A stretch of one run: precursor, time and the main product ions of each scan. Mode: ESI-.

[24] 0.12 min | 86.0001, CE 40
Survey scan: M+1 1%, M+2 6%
52.2165 100%

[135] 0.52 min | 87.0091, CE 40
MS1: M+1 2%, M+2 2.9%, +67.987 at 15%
87.0092 100% | 87.0456 39%

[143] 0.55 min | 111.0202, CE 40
100.8621 10% | 111.0202 100%

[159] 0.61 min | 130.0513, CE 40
88.0408 100% | 130.0505 35%

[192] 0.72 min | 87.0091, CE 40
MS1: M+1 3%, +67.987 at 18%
55.7804 21% | 78.6175 24% | 87.0092 100%

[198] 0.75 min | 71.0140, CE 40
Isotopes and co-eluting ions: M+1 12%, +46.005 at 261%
53.0033 8% | 71.0141 100%

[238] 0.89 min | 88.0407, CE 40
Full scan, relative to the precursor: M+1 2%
88.0408 100%

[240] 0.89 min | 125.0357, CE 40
51.3649 30% | 51.4109 25% | 69.8372 28% | 74.0793 28% | 79.2410 31% | 120.5364 39% | 125.0361 100%

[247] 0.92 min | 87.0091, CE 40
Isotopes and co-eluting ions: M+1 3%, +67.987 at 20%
57.2624 20% | 59.7579 22% | 62.5750 21% | 65.7149 22% | 68.7935 21% | 72.2778 22% | 87.0092 100%

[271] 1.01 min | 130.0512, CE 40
88.0408 100%

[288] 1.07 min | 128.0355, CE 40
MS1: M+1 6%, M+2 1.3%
82.0305 2% | 128.0356 100%

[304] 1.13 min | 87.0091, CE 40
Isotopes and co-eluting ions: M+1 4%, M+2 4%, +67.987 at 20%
83.3058 22% | 87.0090 100%

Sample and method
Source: Mus musculus
Mass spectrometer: Thermo Q Exactive Plus Orbitrap
Material: bone marrow-derived macrophages
Treatment: untreated
Genotype: wild type
Sample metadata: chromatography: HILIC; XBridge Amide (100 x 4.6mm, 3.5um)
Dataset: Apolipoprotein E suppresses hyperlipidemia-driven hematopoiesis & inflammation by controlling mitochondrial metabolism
